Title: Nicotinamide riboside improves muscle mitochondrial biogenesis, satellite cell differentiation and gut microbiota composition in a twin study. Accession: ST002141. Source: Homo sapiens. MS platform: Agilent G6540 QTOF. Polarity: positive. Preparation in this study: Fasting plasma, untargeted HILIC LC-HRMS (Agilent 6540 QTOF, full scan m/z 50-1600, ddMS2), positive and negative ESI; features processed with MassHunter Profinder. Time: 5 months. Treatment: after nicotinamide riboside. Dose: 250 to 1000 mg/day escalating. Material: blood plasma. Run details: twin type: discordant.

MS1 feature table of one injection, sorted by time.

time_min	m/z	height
2.45	228.163	3.3e2
2.46	213.197	6.2e2
2.46	312.162	4.8e2
2.46	365.345	4.4e2
2.46	410.353	3.4e2
2.47	243.135	6.4e2
2.47	111.091	5.6e2
2.47	351.332	5.0e2
2.47	224.130	4.4e2
2.47	340.353	4.3e2
2.47	528.440	4.0e2
2.48	210.161	6.4e2
2.48	290.285	4.9e2
2.48	346.133	4.7e2
2.48	234.097	4.1e2
2.49	391.343	6.9e2
2.49	223.216	4.8e2
2.49	123.054	3.3e2
2.49	349.297	3.3e2
2.50	707.488	6.6e2
2.50	568.297	5.3e2
2.50	141.066	3.7e2
2.51	365.340	4.9e2
2.51	224.175	4.0e2
2.51	354.341	3.8e2
2.51	155.117	3.7e2
2.53	153.100	5.6e2
2.53	105.042	5.3e2
2.53	408.181	4.5e2
2.53	453.348	3.8e2
2.54	285.298	5.7e2
2.54	422.344	5.3e2
2.54	147.984	4.0e2
2.54	103.050	3.7e2
2.54	126.055	3.4e2
2.55	601.471	7.4e2
2.55	209.163	4.7e2
2.55	208.167	4.6e2
2.55	153.138	4.6e2
2.55	199.180	4.4e2
2.55	344.225	3.6e2
2.56	148.111	5.8e2
2.56	300.289	5.7e2
2.56	230.173	5.2e2
2.56	266.105	4.0e2
2.56	268.137	3.5e2
2.56	606.392	3.4e2
2.57	262.253	7.0e2
2.57	123.055	3.6e2
2.58	125.986	5.8e2
2.58	710.205	5.7e2
2.58	538.538	5.1e2
2.58	566.572	4.3e2
2.58	122.054	4.0e2
2.58	186.956	3.9e2
2.58	528.423	3.6e2
2.59	150.127	4.8e2
2.59	537.394	4.4e2
2.59	302.305	4.0e2
2.59	178.158	3.5e2
2.60	195.148	7.6e2
2.60	195.185	6.4e2
2.60	440.385	5.1e2
2.60	369.346	3.7e2
2.61	234.222	6.1e2
2.61	251.184	5.8e2
2.61	208.134	4.2e2
2.62	201.102	6.3e2
2.62	172.098	4.4e2
2.63	675.673	5.2e2
2.63	566.565	4.0e2
2.64	256.174	6.7e2
2.64	283.177	6.3e2
2.64	585.480	4.8e2
2.64	89.060	4.6e2
2.64	484.407	3.8e2
2.65	251.154	5.4e2
2.65	109.076	4.2e2
2.66	193.142	6.8e2
2.66	174.125	4.8e2
2.66	344.228	4.6e2
2.66	453.345	4.6e2
2.66	141.102	4.2e2
2.66	170.126	4.1e2
2.66	211.140	3.6e2
2.66	394.319	3.4e2
2.67	131.931	5.8e2
2.67	541.450	5.7e2
2.67	136.051	5.4e2
2.67	392.250	4.2e2
2.68	213.195	7.3e2
2.68	428.383	7.1e2
2.68	79.989	5.6e2
2.68	240.195	3.9e2
2.69	114.091	6.2e2
2.69	218.077	5.8e2
2.69	110.061	4.9e2
2.69	354.337	4.3e2
2.69	383.398	4.3e2
2.70	111.091	6.2e2
2.70	62.929	4.3e2
2.70	703.535	3.7e2
2.71	181.134	7.4e2
2.71	708.500	7.2e2
2.71	139.050	7.2e2
2.71	325.203	6.0e2
2.71	585.473	5.4e2
2.71	381.344	4.6e2
2.71	150.113	3.6e2
2.71	470.811	3.4e2
2.72	243.207	6.0e2
2.72	312.157	4.5e2
2.73	125.071	5.6e2
2.73	365.345	5.5e2
2.73	186.956	3.9e2
2.73	372.347	3.5e2
2.74	242.221	7.0e2
2.74	364.305	5.5e2
2.74	396.331	4.8e2
2.74	290.285	3.6e2
2.74	352.313	3.4e2
2.75	222.112	5.1e2
2.75	125.985	5.1e2
2.75	223.217	4.1e2
2.75	396.356	4.0e2
2.75	466.372	3.5e2
2.76	237.233	5.5e2
2.76	115.085	4.8e2
2.76	119.089	4.5e2
2.77	174.954	6.0e2
2.77	364.141	5.2e2
2.77	359.124	4.7e2
2.77	157.169	4.6e2
2.77	385.349	4.5e2
2.77	440.355	4.5e2
2.78	659.513	5.5e2
2.78	128.117	5.1e2
2.78	123.090	3.7e2
2.78	406.201	3.4e2
2.78	122.055	3.4e2
2.79	316.321	6.8e2
2.79	601.471	6.0e2
2.79	346.131	5.1e2
2.79	472.374	4.2e2
2.79	142.049	3.6e2
2.80	702.534	6.7e2
2.80	59.060	6.0e2
2.80	164.127	5.1e2
2.80	568.299	4.3e2
2.81	568.295	6.3e2
2.81	181.170	6.3e2
2.81	386.124	5.0e2
2.81	257.222	4.8e2
2.81	383.394	4.4e2
2.81	100.112	3.4e2
2.82	289.293	4.9e2
2.82	206.190	4.8e2
2.82	228.233	3.6e2
2.82	288.227	3.5e2
2.82	209.162	3.4e2
2.83	322.286	7.1e2
2.83	114.091	5.8e2
2.84	440.377	5.6e2
2.84	171.149	5.5e2
2.84	155.118	5.3e2
2.84	312.160	4.4e2
2.84	181.130	4.2e2
2.85	385.350	5.6e2
2.85	484.391	3.9e2
2.85	234.095	3.9e2
2.85	148.111	3.6e2
2.86	359.122	4.3e2
2.86	251.181	3.7e2
2.86	208.169	3.7e2
2.87	300.203	6.8e2
2.87	309.298	6.6e2
2.87	234.221	5.3e2
2.87	137.113	4.6e2
2.87	123.054	3.9e2
2.88	218.077	5.4e2
2.88	629.500	4.7e2
2.88	185.164	4.5e2
2.88	136.051	4.4e2
2.88	283.277	4.3e2
2.89	365.341	4.0e2
2.90	131.929	5.1e2
2.90	406.200	4.7e2
2.90	319.284	4.6e2
2.90	174.123	3.6e2
2.90	224.132	3.4e2
2.91	356.077	5.3e2
2.91	195.186	4.7e2
2.92	109.076	7.7e2
2.92	347.316	6.2e2
2.92	703.538	3.5e2
2.93	498.406	4.2e2
2.93	223.988	3.7e2
2.94	391.343	5.9e2
2.94	645.497	4.9e2
2.94	243.133	4.9e2
